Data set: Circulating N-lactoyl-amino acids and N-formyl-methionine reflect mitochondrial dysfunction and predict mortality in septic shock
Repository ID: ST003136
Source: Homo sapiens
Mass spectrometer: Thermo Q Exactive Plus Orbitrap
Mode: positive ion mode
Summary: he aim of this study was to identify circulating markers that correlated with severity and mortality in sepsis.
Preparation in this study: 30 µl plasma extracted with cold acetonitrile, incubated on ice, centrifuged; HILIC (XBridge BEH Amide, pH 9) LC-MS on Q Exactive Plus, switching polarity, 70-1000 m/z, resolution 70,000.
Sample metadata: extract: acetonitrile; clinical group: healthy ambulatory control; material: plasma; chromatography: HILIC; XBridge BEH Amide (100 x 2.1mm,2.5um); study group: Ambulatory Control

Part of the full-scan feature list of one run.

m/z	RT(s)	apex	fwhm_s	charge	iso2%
220.108	233	1.2e5	10	-	-
256.821	233	1.2e5	10	-	-
254.824	233	9.9e4	10	-	-
271.075	233	9.2e4	5	-	-
98.071	233	8.8e4	42	-	-
594.176	233	8.6e4	8	-	-
535.288	233	8.4e4	4	-	-
98.919	233	8.2e4	13	-	-
182.081	233	8.2e4	16	-	-
345.003	233	8.0e4	8	-	-
170.081	233	7.9e4	6	-	-
156.077	233	7.5e4	8	-	-
249.021	233	7.4e4	5	-	-
270.170	233	7.4e4	5	-	-
314.779	233	7.0e4	13	-	-
250.988	233	6.9e4	10	-	-
188.092	233	6.8e4	20	-	-
258.818	233	6.5e4	10	-	-
718.022	233	6.4e4	8	-	-
203.081	233	6.3e4	9	-	-
544.310	233	5.8e4	17	-	-
234.149	233	5.1e4	6	-	-
142.061	233	5.0e4	32	-	-
272.795	233	4.9e4	10	-	-
316.776	233	4.7e4	11	-	-
253.143	233	4.6e4	4	-	-
312.782	233	4.5e4	13	-	-
163.054	233	4.3e4	9	-	-
322.106	233	4.1e4	6	-	-
80.948	235	9.8e5	11	-	-
162.058	235	4.4e5	5	-	-
145.032	235	3.2e5	6	1	-
508.127	235	2.9e5	6	1	-
198.862	235	1.5e5	11	-	-
287.100	235	1.3e5	13	-	-
138.907	235	1.2e5	10	-	-
155.045	235	1.1e5	5	-	-
343.006	235	9.2e4	9	-	-
172.072	235	9.0e4	8	-	-
140.904	235	8.2e4	11	-	-
112.896	235	7.1e4	11	-	-
291.119	235	6.4e4	6	-	-
189.087	235	6.4e4	5	-	-
274.165	235	6.2e4	6	-	-
200.859	235	5.2e4	10	-	-
716.025	235	4.8e4	9	-	-
430.316	235	4.7e4	5	-	-
341.009	235	4.6e4	8	-	-
101.035	235	4.3e4	31	-	-
720.019	235	4.3e4	28	-	-
223.089	235	3.9e4	4	-	-
171.063	236	7.7e5	5	-	-
134.027	236	2.4e5	6	-	-
168.066	236	1.8e5	6	-	-
263.103	236	1.5e5	6	-	-
363.238	236	1.0e5	8	-	-
88.022	236	9.2e4	8	-	-
530.109	236	7.5e4	5	-	-
117.114	236	6.7e4	8	-	-
347.961	236	4.8e4	6	-	-
237.087	236	4.4e4	8	-	-
349.958	236	4.4e4	5	-	-
448.197	237	7.5e5	6	1	6
385.220	237	1.7e5	8	1	-
152.071	237	1.4e5	8	-	-
285.116	237	1.2e5	6	-	-
313.101	237	8.5e4	6	-	-
285.085	237	4.9e4	5	-	-
224.128	237	4.9e4	6	-	-
162.112	237	4.0e4	10	-	-
185.165	238	2.0e5	6	-	-
607.196	238	1.3e5	6	-	-
224.074	238	1.2e5	6	-	-
217.068	238	6.1e4	8	-	-
213.160	238	5.2e4	26	-	-
197.078	238	4.0e4	5	-	-
73.076	240	2.1e5	6	-	-
138.048	241	5.4e5	10	-	-
244.154	241	4.5e5	8	1	-
139.052	241	2.9e5	6	-	-
454.243	241	2.8e5	7	1	-
251.128	241	9.4e4	6	-	-
160.133	241	5.5e4	9	-	-
204.087	241	5.2e4	4	-	-
290.196	241	4.4e4	7	-	-
307.020	242	3.1e5	5	-	-
104.992	242	2.9e5	13	-	-
157.047	242	1.7e5	5	-	-
364.978	242	1.5e5	5	-	-
366.975	242	9.2e4	5	-	-
309.017	242	7.7e4	5	-	-
322.994	242	7.1e4	5	-	-
329.005	242	5.5e4	42	-	-
128.953	242	5.1e4	5	-	-
146.060	243	8.0e5	4	1	-
297.084	243	7.4e5	5	-	-
139.052	243	7.1e5	5	1	8
275.102	243	5.8e5	5	-	-
118.065	243	5.7e5	6	-	-
312.119	243	5.4e5	5	-	-
116.047	243	4.8e5	6	-	-
176.011	243	4.1e5	5	-	-
265.035	243	3.0e5	7	-	-
78.034	243	2.9e5	5	-	-
197.105	243	2.6e5	5	-	-
462.197	243	2.3e5	6	-	-
701.204	243	2.0e5	6	1	-
157.076	243	2.0e5	6	-	-
119.060	243	1.5e5	6	-	-
533.091	243	1.2e5	5	-	-
79.041	243	1.0e5	10	-	-
200.997	243	7.6e4	14	-	-
266.175	245	9.1e5	10	1	-
132.081	245	6.1e5	6	-	-
409.187	245	5.9e5	5	1	-
475.133	245	5.2e5	6	1	-
130.065	245	3.5e5	6	-	-
248.164	245	3.4e5	10	-	-
431.169	245	2.7e5	6	1	-
206.095	245	2.5e5	6	-	-
170.060	245	1.9e5	7	-	-
467.152	245	1.7e5	7	-	-
560.306	245	1.7e5	5	-	-
333.078	245	1.6e5	9	-	-
304.212	245	1.4e5	6	-	-
143.073	245	1.3e5	5	-	-
380.256	245	1.2e5	19	-	-
290.035	245	1.1e5	8	-	-
338.149	245	1.1e5	8	-	-
96.044	245	1.1e5	7	-	-
189.067	245	9.9e4	5	-	-
142.065	245	9.5e4	6	-	-
115.054	245	9.1e4	6	-	-
183.069	245	8.8e4	10	-	-
463.085	245	8.3e4	8	-	-
199.181	245	7.4e4	50	-	-
137.175	245	6.8e4	5	-	-
427.159	245	6.2e4	4	-	-
110.060	245	6.0e4	11	-	-
462.233	245	5.6e4	6	-	-
144.081	246	6.5e5	8	1	-
291.031	246	2.5e5	11	-	-
452.277	246	2.4e5	6	2	-
296.149	246	2.4e5	11	-	-
117.057	246	1.3e5	6	-	-
74.023	246	9.2e4	6	-	-
239.063	246	7.3e4	7	-	-
759.572	246	5.5e4	15	-	-
206.067	246	4.6e4	38	-	-
107.049	247	1.2e6	7	1	-
91.054	247	8.0e5	7	-	-
385.219	247	7.3e5	6	1	-
190.086	247	6.3e5	6	-	-
333.699	247	5.5e5	6	-	-
754.443	247	5.3e5	5	1	-
430.265	247	5.2e5	6	2	-
355.712	247	4.7e5	6	2	-
121.078	247	3.7e5	5	-	-
798.468	247	2.7e5	5	-	-
436.122	247	2.7e5	8	1	-
377.725	247	2.0e5	5	2	-
528.316	247	1.9e5	5	-	-
128.107	247	1.7e5	6	-	-
359.112	247	1.6e5	7	-	-
203.053	247	1.6e5	9	-	-
290.161	247	1.5e5	12	-	-
474.291	247	1.4e5	5	-	-
367.063	247	1.1e5	7	-	-
623.182	247	1.1e5	5	-	-
334.200	247	1.1e5	6	-	-
432.186	247	1.0e5	11	-	-
782.568	247	1.0e5	15	-	-
501.198	247	1.0e5	8	-	-
477.213	247	9.8e4	9	-	-
72.044	247	9.3e4	17	-	-
156.077	247	9.0e4	16	-	-
218.092	247	8.4e4	12	-	-
494.080	247	8.0e4	8	-	-
366.703	247	7.9e4	5	-	-
105.070	247	7.9e4	7	-	-
279.159	247	7.6e4	51	-	-
344.690	247	7.5e4	9	-	-
98.096	247	6.7e4	9	-	-
214.088	247	6.5e4	15	-	-
143.082	247	6.5e4	27	-	-
116.082	247	5.6e4	71	-	-
375.098	247	5.4e4	9	-	-
349.052	247	4.1e4	7	-	-
192.065	248	9.4e5	7	1	-
167.084	248	7.1e5	7	-	-
595.349	248	4.7e5	7	1	-
253.056	248	4.2e5	7	-	-
115.075	248	4.1e5	6	-	-
144.102	248	4.0e5	8	-	-
207.113	248	3.2e5	7	-	-
397.111	248	3.0e5	7	1	-
247.048	248	2.7e5	6	-	-
130.050	248	2.5e5	5	-	-
77.038	248	2.3e5	6	-	-
234.167	248	2.3e5	7	-	-
